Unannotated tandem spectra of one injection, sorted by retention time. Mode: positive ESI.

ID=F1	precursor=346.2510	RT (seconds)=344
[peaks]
Mz=346.250 relInt=100
Mz=264.175 relInt=84
Mz=200.140 relInt=25
Mz=265.175 relInt=23
Mz=298.212 relInt=23
Mz=201.145 relInt=7
Mz=299.218 relInt=6
Mz=180.139 relInt=4
Mz=263.169 relInt=4
Mz=226.140 relInt=4

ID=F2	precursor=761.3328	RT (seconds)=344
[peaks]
Mz=648.253 relInt=100
Mz=620.251 relInt=89
Mz=438.115 relInt=89
Mz=761.328 relInt=56
Mz=549.177 relInt=36
Mz=649.257 relInt=35
Mz=621.261 relInt=28
Mz=630.242 relInt=23
Mz=439.114 relInt=22
Mz=602.241 relInt=21

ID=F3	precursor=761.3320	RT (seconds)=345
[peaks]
Mz=438.113 relInt=100
Mz=648.245 relInt=99
Mz=549.182 relInt=55
Mz=649.250 relInt=53
Mz=761.334 relInt=38
Mz=630.236 relInt=36
Mz=620.253 relInt=33
Mz=409.169 relInt=22
Mz=439.111 relInt=22
Mz=550.185 relInt=21

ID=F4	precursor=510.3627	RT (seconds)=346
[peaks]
Mz=211.140 relInt=100
Mz=183.148 relInt=58
Mz=324.223 relInt=51
Mz=213.093 relInt=21
Mz=244.059 relInt=14
Mz=323.246 relInt=14
Mz=409.278 relInt=14
Mz=225.097 relInt=12
Mz=325.224 relInt=12
Mz=393.163 relInt=11

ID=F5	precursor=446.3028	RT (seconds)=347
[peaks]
Mz=307.205 relInt=100
Mz=267.137 relInt=80
Mz=251.141 relInt=78
Mz=401.242 relInt=77
Mz=209.090 relInt=62
Mz=345.186 relInt=54
Mz=203.142 relInt=45
Mz=331.129 relInt=42
Mz=211.108 relInt=36
Mz=281.184 relInt=36

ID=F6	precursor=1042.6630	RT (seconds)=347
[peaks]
Mz=468.279 relInt=100
Mz=553.334 relInt=86
Mz=369.211 relInt=35
Mz=469.285 relInt=30
Mz=554.337 relInt=22
Mz=256.128 relInt=21
Mz=490.339 relInt=20
Mz=370.215 relInt=19
Mz=324.231 relInt=9
Mz=556.337 relInt=7

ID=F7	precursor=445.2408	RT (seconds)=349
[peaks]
Mz=217.106 relInt=100
Mz=173.081 relInt=64
Mz=255.158 relInt=63
Mz=345.151 relInt=21
Mz=445.242 relInt=17
Mz=218.108 relInt=15
Mz=256.160 relInt=14
Mz=401.222 relInt=11
Mz=267.139 relInt=10
Mz=211.132 relInt=8

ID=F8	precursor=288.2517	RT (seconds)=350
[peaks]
Mz=227.199 relInt=100
Mz=270.241 relInt=36
Mz=228.201 relInt=11
Mz=226.213 relInt=9
Mz=271.244 relInt=6
Mz=286.251 relInt=4
Mz=207.058 relInt=3
Mz=229.207 relInt=3

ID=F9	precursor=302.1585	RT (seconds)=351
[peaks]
Mz=300.269 relInt=100
Mz=221.201 relInt=68
Mz=201.163 relInt=68
Mz=255.211 relInt=47
Mz=257.224 relInt=46
Mz=211.073 relInt=35
Mz=222.199 relInt=34
Mz=187.154 relInt=28
Mz=245.227 relInt=22
Mz=225.162 relInt=21

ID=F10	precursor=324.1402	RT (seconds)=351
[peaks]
Mz=277.145 relInt=100
Mz=322.255 relInt=39
Mz=243.157 relInt=36
Mz=278.151 relInt=29
Mz=183.110 relInt=28
Mz=219.077 relInt=21
Mz=242.214 relInt=21
Mz=196.147 relInt=20
Mz=254.205 relInt=20
Mz=289.168 relInt=20

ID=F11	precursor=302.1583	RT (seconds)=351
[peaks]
Mz=300.265 relInt=100
Mz=257.221 relInt=35
Mz=221.201 relInt=32
Mz=201.160 relInt=15
Mz=217.120 relInt=15
Mz=191.145 relInt=13
Mz=199.150 relInt=9
Mz=213.163 relInt=9
Mz=272.031 relInt=9
Mz=169.096 relInt=8

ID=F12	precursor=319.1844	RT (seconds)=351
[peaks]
Mz=273.220 relInt=100
Mz=219.173 relInt=56
Mz=255.209 relInt=54
Mz=256.209 relInt=31
Mz=245.232 relInt=17
Mz=220.173 relInt=15
Mz=185.132 relInt=14
Mz=230.195 relInt=13
Mz=274.228 relInt=10
Mz=213.095 relInt=9

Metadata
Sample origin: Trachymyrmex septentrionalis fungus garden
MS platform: maXis
Material: fungus garden
Method: C18 reversed phase, ESI, maXis Q-TOF
Extract: dichloromethane/methanol
Project: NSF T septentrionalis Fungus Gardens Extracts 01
